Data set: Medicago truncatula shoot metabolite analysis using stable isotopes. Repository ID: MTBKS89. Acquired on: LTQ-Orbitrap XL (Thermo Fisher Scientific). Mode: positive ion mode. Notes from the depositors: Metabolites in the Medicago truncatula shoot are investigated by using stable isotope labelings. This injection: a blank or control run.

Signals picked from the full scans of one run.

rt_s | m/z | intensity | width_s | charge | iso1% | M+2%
615 | 213.923 | 3.6e4 | 61 | - | - | -
615 | 219.949 | 2.4e4 | 200 | - | - | -
615 | 194.941 | 1.3e4 | 19 | - | - | -
615 | 186.981 | 1.2e4 | 192 | - | - | -
618 | 155.143 | 2.9e4 | 641 | - | - | -
642 | 141.091 | 2.2e4 | 10 | - | - | -
650 | 233.079 | 4.0e4 | 348 | 1 | 13 | -
652 | 141.091 | 2.9e4 | 17 | - | - | -
655 | 152.017 | 2.0e4 | 312 | - | - | -
655 | 193.086 | 1.8e4 | 32 | - | - | -
657 | 130.123 | 3.8e4 | 288 | - | - | -
657 | 195.084 | 2.5e4 | 12 | - | - | -
657 | 195.091 | 1.9e4 | 27 | - | - | -
657 | 171.147 | 1.2e4 | 81 | - | - | -
657 | 187.964 | 9.5e3 | 283 | - | - | -
659 | 312.013 | 9.2e3 | 562 | - | - | -
664 | 129.052 | 2.5e4 | 374 | - | - | -
664 | 347.298 | 1.9e4 | 503 | - | - | -
667 | 200.258 | 1.1e4 | 34 | - | - | -
669 | 157.159 | 2.1e4 | 447 | - | - | -
672 | 141.091 | 2.4e4 | 15 | - | - | -
677 | 391.275 | 9.5e3 | 49 | - | - | -
681 | 110.009 | 2.5e4 | 212 | - | - | -
686 | 197.129 | 1.0e4 | 690 | - | - | -
689 | 389.346 | 9.9e3 | 377 | - | - | -
691 | 224.143 | 3.5e4 | 1809 | - | - | -
694 | 124.039 | 2.0e4 | 421 | - | - | -
694 | 193.086 | 1.7e4 | 180 | - | - | -
703 | 130.050 | 1.3e4 | 17 | - | - | -
703 | 125.984 | 9.8e3 | 37 | - | - | -
706 | 317.284 | 9.6e3 | 307 | - | - | -
725 | 102.128 | 9.3e3 | 56 | - | - | -
735 | 200.257 | 1.1e4 | 44 | - | - | -
740 | 205.086 | 1.2e4 | 102 | - | - | -
747 | 196.085 | 1.5e4 | 657 | - | - | -
750 | 260.975 | 1.4e4 | 133 | - | - | -
750 | 195.093 | 9.2e3 | 37 | - | - | -
755 | 139.050 | 3.2e4 | 10 | - | - | -
762 | 261.149 | 1.8e4 | 770 | - | - | -
762 | 120.057 | 9.4e3 | 83 | - | - | -
772 | 288.235 | 3.4e4 | 1155 | - | - | -
777 | 250.991 | 1.6e4 | 217 | - | - | -
777 | 279.004 | 1.2e4 | 121 | - | - | -
777 | 237.019 | 9.7e3 | 141 | - | - | -
779 | 182.081 | 1.0e4 | 41 | - | - | -
781 | 254.009 | 2.1e4 | 155 | - | - | -
781 | 187.958 | 1.0e4 | 58 | - | - | -
784 | 132.102 | 3.1e4 | 10 | - | - | -
786 | 227.035 | 2.6e4 | 131 | - | - | -
789 | 232.022 | 1.2e4 | 146 | - | - | -
791 | 233.984 | 1.9e4 | 133 | - | - | -
791 | 196.038 | 1.9e4 | 153 | - | - | -
793 | 268.061 | 1.7e4 | 141 | - | - | -
793 | 116.053 | 1.6e4 | 124 | - | - | -
793 | 209.024 | 1.3e4 | 143 | - | - | -
796 | 268.104 | 1.7e4 | 17 | - | - | -
796 | 200.249 | 1.2e4 | 17 | - | - | -
798 | 249.970 | 1.2e4 | 158 | - | - | -
801 | 176.032 | 1.6e4 | 119 | - | - | -
805 | 230.985 | 2.2e4 | 148 | - | - | -
805 | 233.980 | 1.6e4 | 150 | - | - | -
813 | 234.977 | 1.1e4 | 121 | - | - | -
820 | 388.342 | 4.0e4 | 693 | - | - | -
820 | 200.246 | 1.2e4 | 124 | - | - | -
827 | 250.051 | 3.9e4 | 128 | - | - | -
830 | 206.023 | 1.8e4 | 121 | - | - | -
830 | 167.053 | 1.5e4 | 88 | - | - | -
847 | 271.917 | 1.7e4 | 536 | - | - | -
847 | 200.184 | 1.4e4 | 46 | - | - | -
847 | 217.957 | 9.7e3 | 160 | - | - | -
861 | 154.967 | 1.2e4 | 354 | - | - | -
871 | 428.382 | 1.1e4 | 136 | - | - | -
871 | 195.084 | 1.1e4 | 56 | - | - | -
876 | 222.999 | 1.0e4 | 434 | - | - | -
876 | 577.088 | 1.0e4 | 24 | - | - | -
878 | 178.123 | 1.8e4 | 29 | - | - | -
883 | 210.113 | 2.8e4 | 58 | - | - | -
883 | 180.990 | 1.3e4 | 233 | - | - | -
891 | 279.093 | 1.0e4 | 81 | - | - | -
893 | 159.113 | 2.4e4 | 12 | - | - | -
895 | 138.091 | 9.4e3 | 100 | - | - | -
898 | 208.133 | 2.5e4 | 15 | - | - | -
898 | 200.242 | 1.2e4 | 27 | - | - | -
903 | 272.934 | 1.3e4 | 301 | - | - | -
903 | 143.068 | 1.3e4 | 15 | - | - | -
905 | 210.964 | 2.9e4 | 578 | - | - | -
905 | 138.113 | 9.8e3 | 10 | - | - | -
913 | 210.024 | 1.1e4 | 443 | - | - | -
913 | 200.996 | 1.0e4 | 328 | - | - | -
918 | 192.945 | 1.4e4 | 475 | - | - | -
922 | 166.086 | 2.1e4 | 10 | - | - | -
930 | 147.047 | 1.4e4 | 117 | - | - | -
930 | 167.010 | 1.1e4 | 88 | - | - | -
932 | 131.052 | 1.1e4 | 76 | - | - | -
935 | 200.245 | 1.2e4 | 44 | - | - | -
944 | 213.018 | 3.4e4 | 998 | - | - | -
944 | 167.016 | 1.1e4 | 22 | - | - | -
944 | 195.084 | 1.0e4 | 73 | - | - | -
949 | 206.139 | 1.2e4 | 12 | - | - | -
954 | 250.144 | 1.3e4 | 27 | - | - | -
954 | 178.561 | 9.7e3 | 165 | - | - | -
957 | 199.997 | 2.6e4 | 718 | - | - | -
959 | 257.968 | 9.8e3 | 347 | - | - | -
964 | 301.141 | 9.4e3 | 342 | - | - | -
966 | 256.146 | 1.4e4 | 51 | - | - | -
966 | 126.111 | 1.1e4 | 39 | - | - | -
976 | 302.196 | 1.4e4 | 12 | - | - | -
976 | 200.240 | 1.1e4 | 22 | - | - | -
976 | 139.123 | 1.0e4 | 39 | - | - | -
981 | 577.265 | 9.5e3 | 17 | - | - | -
983 | 100.076 | 1.1e4 | 37 | - | - | -
1000 | 124.039 | 1.7e4 | 121 | - | - | -
1000 | 225.996 | 1.4e4 | 445 | - | - | -
1017 | 282.131 | 1.4e4 | 466 | - | - | -
1020 | 200.241 | 1.3e4 | 31 | - | - | -
1020 | 134.992 | 9.7e3 | 378 | - | - | -
1022 | 165.112 | 1.0e4 | 158 | - | - | -
1024 | 149.023 | 2.0e4 | 760 | - | - | -
1024 | 316.197 | 1.1e4 | 14 | - | - | -
1024 | 167.010 | 9.5e3 | 14 | - | - | -
1026 | 183.989 | 1.0e4 | 33 | - | - | -
1031 | 253.128 | 1.2e4 | 12 | - | - | -
1034 | 270.155 | 2.2e4 | 12 | - | - | -
1034 | 275.110 | 2.1e4 | 12 | - | - | -
1041 | 222.128 | 1.2e4 | 273 | - | - | -
1044 | 197.081 | 3.1e4 | 623 | - | - | -
1051 | 171.006 | 1.6e4 | 621 | - | - | -
1053 | 254.100 | 9.8e3 | 210 | - | - | -
1056 | 209.946 | 1.3e4 | 451 | - | - | -
1056 | 306.222 | 1.2e4 | 65 | - | - | -
1058 | 577.447 | 1.2e4 | 24 | - | - | -
1058 | 306.264 | 1.0e4 | 186 | - | - | -
1058 | 209.138 | 9.6e3 | 65 | - | - | -
1063 | 199.975 | 2.5e4 | 1025 | - | - | -
1065 | 181.986 | 3.1e4 | 772 | - | - | -
1065 | 134.036 | 1.3e4 | 12 | - | - | -
1070 | 250.159 | 2.5e4 | 808 | - | - | -
1080 | 152.128 | 3.9e4 | 12 | - | - | -
1083 | 233.967 | 1.4e4 | 366 | - | - | -
1083 | 179.128 | 1.1e4 | 54 | - | - | -
1085 | 201.110 | 1.2e4 | 36 | - | - | -
1087 | 254.949 | 1.3e4 | 14 | - | - | -
1087 | 397.191 | 1.1e4 | 70 | - | - | -
1089 | 195.084 | 1.2e4 | 78 | - | - | -
1092 | 272.151 | 1.4e4 | 26 | - | - | -
1094 | 178.134 | 1.7e4 | 17 | - | - | -
1094 | 289.237 | 1.4e4 | 165 | - | - | -
1102 | 314.181 | 2.9e4 | 12 | - | - | -
1102 | 319.136 | 1.6e4 | 10 | - | - | -
1102 | 145.068 | 1.5e4 | 61 | - | - | -
1102 | 124.039 | 1.4e4 | 20 | - | - | -
1106 | 190.993 | 1.9e4 | 554 | - | - | -
1106 | 338.146 | 1.4e4 | 22 | - | - | -
1109 | 394.301 | 1.4e4 | 357 | - | - | -
1111 | 270.124 | 1.1e4 | 10 | - | - | -
1111 | 277.922 | 1.1e4 | 155 | - | - | -
1119 | 200.972 | 3.6e4 | 10 | - | - | -
1119 | 156.966 | 3.3e4 | 10 | - | - | -
1119 | 128.951 | 3.2e4 | 10 | - | - | -
1119 | 510.294 | 2.2e4 | 10 | - | - | -
1119 | 187.957 | 2.1e4 | 17 | - | - | -
1119 | 112.018 | 2.0e4 | 19 | - | - | -
1119 | 242.035 | 2.0e4 | 10 | - | - | -
1119 | 259.050 | 1.9e4 | 10 | - | - | -
1119 | 176.972 | 1.8e4 | 12 | - | - | -
1119 | 397.191 | 1.8e4 | 7 | - | - | -
1119 | 169.977 | 1.5e4 | 14 | - | - | -
1119 | 245.988 | 1.4e4 | 17 | - | - | -
1119 | 577.770 | 1.2e4 | 25 | - | - | -
1119 | 159.964 | 9.5e3 | 46 | - | - | -
1121 | 159.006 | 1.7e4 | 639 | - | - | -
1123 | 464.359 | 2.9e4 | 1177 | - | - | -
1123 | 195.085 | 1.3e4 | 15 | - | - | -
1123 | 195.091 | 1.3e4 | 58 | - | - | -
1123 | 167.010 | 1.3e4 | 49 | - | - | -
1125 | 188.632 | 9.9e3 | 56 | - | - | -
1125 | 188.624 | 9.5e3 | 182 | - | - | -
1128 | 209.165 | 3.3e4 | 10 | - | - | -
1128 | 228.173 | 3.0e4 | 10 | - | - | -
1128 | 114.091 | 2.4e4 | 13 | - | - | -
1128 | 258.218 | 1.4e4 | 10 | - | - | -
1129 | 227.165 | 2.9e4 | 10 | - | - | -
1129 | 227.186 | 2.9e4 | 8 | - | - | -
1129 | 275.147 | 1.2e4 | 15 | - | - | -
1129 | 188.626 | 9.6e3 | 119 | - | - | -
1129 | 188.615 | 9.2e3 | 68 | - | - | -
1132 | 253.165 | 2.0e4 | 15 | - | - | -
1132 | 270.191 | 1.8e4 | 15 | - | - | -
1132 | 158.964 | 1.5e4 | 56 | - | - | -
1132 | 223.094 | 1.2e4 | 41 | - | - | -
1132 | 183.989 | 9.3e3 | 58 | - | - | -
1132 | 577.631 | 9.2e3 | 22 | - | - | -
1134 | 246.170 | 2.1e4 | 34 | - | - | -
1134 | 218.139 | 9.9e3 | 45 | - | - | -
1143 | 238.159 | 3.4e4 | 2078 | - | - | -
1145 | 201.112 | 1.6e4 | 39 | - | - | -
1145 | 577.302 | 9.6e3 | 31 | - | - | -
1157 | 356.255 | 1.1e4 | 15 | - | - | -
1160 | 358.207 | 3.2e4 | 10 | - | - | -
1167 | 378.237 | 9.8e3 | 17 | - | - | -
1167 | 195.085 | 9.5e3 | 12 | - | - | -
1177 | 227.954 | 1.4e4 | 532 | - | - | -
1179 | 136.073 | 2.0e4 | 9 | - | - | -
1179 | 124.039 | 1.5e4 | 43 | - | - | -
1179 | 223.154 | 1.4e4 | 31 | - | - | -
1182 | 200.235 | 1.3e4 | 65 | - | - | -
1184 | 156.102 | 2.6e4 | 12 | - | - | -
1184 | 270.124 | 1.0e4 | 12 | - | - | -
1186 | 314.217 | 3.3e4 | 15 | - | - | -
1186 | 319.173 | 1.0e4 | 12 | - | - | -
1189 | 393.210 | 3.8e4 | 10 | - | - | -
1189 | 371.228 | 3.4e4 | 7 | - | - | -
1189 | 297.191 | 1.1e4 | 10 | - | - | -
1191 | 228.113 | 3.9e4 | 10 | - | - | -
1194 | 176.013 | 2.4e4 | 360 | - | - | -
1196 | 577.055 | 9.5e3 | 31 | - | - | -
1203 | 200.233 | 1.3e4 | 17 | - | - | -
1206 | 195.084 | 9.7e3 | 46 | - | - | -
1208 | 160.133 | 3.5e4 | 10 | - | - | -
1208 | 402.234 | 3.0e4 | 10 | - | - | -
1208 | 223.013 | 1.3e4 | 230 | - | - | -
1213 | 202.043 | 1.5e4 | 10 | - | - | -
1218 | 201.094 | 1.1e4 | 48 | - | - | -
1223 | 124.039 | 1.5e4 | 377 | - | - | -
1225 | 121.034 | 9.2e3 | 138 | - | - | -
1227 | 287.081 | 1.4e4 | 10 | - | - | -
1227 | 449.360 | 1.3e4 | 409 | - | - | -
1230 | 437.236 | 2.6e4 | 7 | - | - | -
1230 | 577.314 | 1.0e4 | 10 | - | - | -
1232 | 128.951 | 3.2e4 | 10 | - | - | -
1232 | 204.967 | 3.0e4 | 10 | - | - | -
1232 | 156.966 | 3.0e4 | 10 | - | - | -
1232 | 200.972 | 2.8e4 | 10 | - | - | -
1232 | 245.988 | 2.1e4 | 14 | - | - | -
1232 | 288.919 | 2.1e4 | 10 | - | - | -
1232 | 242.035 | 2.0e4 | 12 | - | - | -
1232 | 169.977 | 1.9e4 | 12 | - | - | -
1232 | 277.965 | 1.8e4 | 12 | - | - | -
1232 | 187.957 | 1.7e4 | 17 | - | - | -
1232 | 176.972 | 1.4e4 | 22 | - | - | -
1232 | 510.294 | 1.4e4 | 14 | - | - | -
1232 | 200.235 | 1.3e4 | 24 | - | - | -
1232 | 577.278 | 1.2e4 | 12 | - | - | -
1232 | 397.191 | 1.2e4 | 10 | - | - | -
1232 | 155.003 | 1.1e4 | 7 | - | - | -
1232 | 145.930 | 9.6e3 | 19 | - | - | -
1235 | 358.244 | 1.9e4 | 14 | - | - | -
1235 | 191.128 | 9.9e3 | 24 | - | - | -
1239 | 238.201 | 1.5e4 | 36 | - | - | -
1239 | 218.139 | 1.2e4 | 14 | - | - | -
1242 | 216.129 | 1.3e4 | 24 | - | - | -
1247 | 446.260 | 2.8e4 | 10 | - | - | -
1247 | 210.170 | 2.6e4 | 50 | - | - | -
1252 | 159.084 | 1.7e4 | 70 | - | - | -
1252 | 204.123 | 9.4e3 | 34 | - | - | -
1254 | 334.222 | 2.6e4 | 10 | - | - | -
1259 | 210.110 | 1.4e4 | 14 | - | - | -
1263 | 481.262 | 2.3e4 | 10 | - | - | -
1263 | 459.280 | 1.5e4 | 15 | - | - | -
1268 | 178.009 | 3.2e4 | 971 | - | - | -
1271 | 304.212 | 2.5e4 | 12 | - | - | -
1271 | 296.147 | 1.1e4 | 253 | - | - | -
1278 | 195.084 | 9.4e3 | 24 | - | - | -
1280 | 490.286 | 1.9e4 | 12 | - | - | -
1283 | 577.275 | 9.8e3 | 31 | - | - | -
1285 | 333.188 | 1.3e4 | 17 | - | - | -
1285 | 311.207 | 9.4e3 | 17 | - | - | -
1287 | 262.165 | 2.8e4 | 23 | - | - | -
1287 | 267.120 | 2.0e4 | 21 | - | - | -
1290 | 227.128 | 3.2e4 | 26 | - | - | -
1290 | 328.233 | 2.3e4 | 19 | - | - | -
1290 | 290.196 | 1.9e4 | 21 | - | - | -
1290 | 577.264 | 9.3e3 | 12 | - | - | -
1292 | 253.141 | 1.4e4 | 16 | - | - | -
1295 | 577.352 | 1.0e4 | 44 | - | - | -
1295 | 215.110 | 9.8e3 | 103 | - | - | -
1297 | 145.035 | 2.5e4 | 602 | - | - | -
1301 | 424.212 | 3.4e4 | 9 | - | - | -
1301 | 427.328 | 2.3e4 | 9 | - | - | -
1301 | 198.612 | 2.2e4 | 9 | - | - | -
1301 | 378.216 | 2.2e4 | 7 | - | - | -
1301 | 200.230 | 1.7e4 | 80 | - | - | -
1301 | 188.623 | 1.3e4 | 23 | - | - | -
1301 | 188.630 | 1.3e4 | 38 | - | - | -
1301 | 188.626 | 1.2e4 | 26 | - | - | -
1301 | 188.637 | 1.2e4 | 96 | - | - | -
1301 | 188.616 | 1.1e4 | 42 | - | - | -
1301 | 188.641 | 1.1e4 | 21 | - | - | -
1301 | 188.610 | 9.8e3 | 50 | - | - | -
1303 | 371.302 | 3.2e4 | 9 | - | - | -
1303 | 340.248 | 2.6e4 | 9 | 1 | 20 | -
1303 | 227.175 | 2.2e4 | 12 | - | - | -
1303 | 210.120 | 2.1e4 | 7 | - | - | -
1303 | 577.484 | 1.2e4 | 21 | - | - | -
1303 | 188.614 | 1.1e4 | 19 | - | - | -
1303 | 188.638 | 9.8e3 | 52 | - | - | -
1303 | 577.448 | 9.3e3 | 28 | - | - | -
1306 | 259.152 | 2.4e4 | 26 | - | - | -
1306 | 111.117 | 1.6e4 | 12 | - | - | -
1306 | 200.227 | 1.3e4 | 30 | - | - | -
1306 | 174.034 | 1.1e4 | 482 | - | - | -
1308 | 237.170 | 2.5e4 | 27 | - | - | -
1308 | 258.131 | 1.5e4 | 22 | - | - | -
1308 | 234.134 | 1.3e4 | 27 | - | - | -
1308 | 577.538 | 1.1e4 | 18 | - | - | -
1313 | 259.942 | 3.1e4 | 12 | - | - | -
1313 | 294.952 | 2.4e4 | 9 | - | - | -
1315 | 276.181 | 1.4e4 | 18 | - | - | -
1320 | 171.102 | 1.1e4 | 105 | - | - | -
1322 | 445.102 | 2.5e4 | 9 | - | - | -
1322 | 199.097 | 2.1e4 | 11 | - | - | -
1322 | 577.223 | 1.2e4 | 17 | - | - | -
1322 | 255.158 | 9.7e3 | 41 | - | - | -
1322 | 577.268 | 9.7e3 | 17 | - | - | -
1324 | 372.259 | 1.9e4 | 17 | - | - | -
1324 | 382.260 | 1.9e4 | 11 | - | - | -
1324 | 188.620 | 1.2e4 | 43 | - | - | -
1324 | 188.627 | 1.2e4 | 27 | - | - | -
1324 | 188.624 | 1.2e4 | 22 | - | - | -
1324 | 188.632 | 1.2e4 | 48 | - | - | -
1324 | 188.618 | 1.1e4 | 43 | - | - | -
1324 | 188.644 | 1.0e4 | 45 | - | - | -
1326 | 212.111 | 3.9e4 | 11 | - | - | -
1326 | 212.107 | 3.9e4 | 11 | - | - | -
1326 | 212.102 | 1.8e4 | 8 | - | - | -
1326 | 212.142 | 1.7e4 | 8 | - | - | -
1326 | 577.211 | 1.3e4 | 15 | - | - | -
1326 | 577.293 | 1.0e4 | 18 | - | - | -
1329 | 137.071 | 2.7e4 | 11 | - | - | -
1329 | 245.138 | 2.3e4 | 22 | - | - | -
1331 | 267.120 | 1.8e4 | 27 | - | - | -
1331 | 290.196 | 1.5e4 | 36 | - | - | -
1335 | 298.155 | 1.0e4 | 14 | - | - | -
1342 | 294.222 | 1.3e4 | 347 | - | - | -
1345 | 253.141 | 2.3e4 | 17 | - | - | -
1345 | 318.191 | 1.9e4 | 26 | - | - | -
1345 | 273.133 | 1.1e4 | 55 | - | - | -
1347 | 295.115 | 2.1e4 | 19 | - | - | -
1347 | 340.259 | 1.4e4 | 12 | - | - | -
1347 | 416.249 | 1.3e4 | 12 | - | - | -
1350 | 270.131 | 2.7e4 | 1243 | - | - | -
1350 | 185.006 | 1.1e4 | 254 | - | - | -
1352 | 298.162 | 1.3e4 | 676 | - | - | -
1352 | 262.636 | 1.0e4 | 9 | - | - | -
1354 | 187.959 | 1.3e4 | 38 | - | - | -
1354 | 242.035 | 9.2e3 | 189 | - | - | -
1357 | 112.018 | 3.4e4 | 10 | - | - | -
1357 | 184.986 | 3.2e4 | 12 | - | - | -
1357 | 100.510 | 2.2e4 | 14 | - | - | -
1357 | 204.967 | 1.9e4 | 24 | - | - | -
1357 | 1022.005 | 1.9e4 | 14 | - | - | -
1357 | 142.123 | 1.0e4 | 97 | - | - | -
1357 | 186.981 | 1.0e4 | 26 | - | - | -
1359 | 250.159 | 2.6e4 | 967 | - | - | -
1359 | 416.286 | 1.0e4 | 12 | - | - | -
1364 | 121.034 | 1.0e4 | 210 | - | - | -
1366 | 577.405 | 1.0e4 | 12 | - | - | -
1369 | 269.136 | 2.9e4 | 17 | - | - | -
1369 | 247.154 | 1.3e4 | 14 | - | - | -
1369 | 171.102 | 1.1e4 | 41 | - | - | -
1369 | 187.959 | 1.0e4 | 34 | - | - | -
1374 | 200.227 | 1.3e4 | 14 | - | - | -
1376 | 130.008 | 2.5e4 | 601 | - | - | -
1376 | 169.086 | 1.8e4 | 184 | - | - | -
1378 | 292.206 | 1.7e4 | 571 | - | - | -
1381 | 202.014 | 2.0e4 | 603 | - | - | -
1383 | 260.149 | 1.4e4 | 74 | - | - | -
1383 | 460.276 | 1.2e4 | 10 | - | - | -
1388 | 195.092 | 1.2e4 | 79 | - | - | -
1388 | 195.084 | 1.2e4 | 41 | - | - | -
1388 | 167.016 | 1.2e4 | 9 | - | - | -
1388 | 187.096 | 1.1e4 | 46 | - | - | -
1388 | 167.010 | 1.0e4 | 41 | - | - | -
1388 | 133.007 | 9.9e3 | 269 | - | - | -
1390 | 266.190 | 2.5e4 | 1677 | - | - | -
1390 | 306.191 | 2.2e4 | 62 | - | - | -
1390 | 577.191 | 1.1e4 | 50 | - | - | -
1392 | 278.160 | 3.6e4 | 31 | - | - | -
1392 | 696.438 | 2.4e4 | 8 | - | - | -
1392 | 283.115 | 2.2e4 | 24 | - | - | -
1392 | 174.042 | 1.3e4 | 60 | - | - | -
1394 | 537.296 | 2.5e4 | 10 | - | - | -
1394 | 526.433 | 2.0e4 | 8 | - | - | -
1394 | 491.300 | 1.3e4 | 8 | - | - | -
1394 | 188.618 | 1.2e4 | 22 | - | - | -
1394 | 188.627 | 1.1e4 | 131 | - | - | -
1394 | 435.333 | 1.1e4 | 8 | - | - | -
1394 | 278.100 | 1.0e4 | 46 | - | - | -
1396 | 237.157 | 2.2e4 | 8 | - | - | -
1396 | 200.229 | 1.6e4 | 96 | - | - | -
1396 | 577.176 | 1.5e4 | 15 | - | - | -
1396 | 105.042 | 1.4e4 | 29 | - | - | -
1396 | 188.633 | 1.4e4 | 24 | - | - | -
1396 | 188.640 | 1.3e4 | 15 | - | - | -
1396 | 188.622 | 1.2e4 | 19 | - | - | -
1396 | 188.630 | 1.2e4 | 67 | - | - | -
1396 | 188.615 | 1.1e4 | 24 | - | - | -
1396 | 166.052 | 1.1e4 | 53 | - | - | -
1396 | 577.163 | 1.1e4 | 31 | - | - | -
1396 | 171.102 | 1.0e4 | 76 | - | - | -
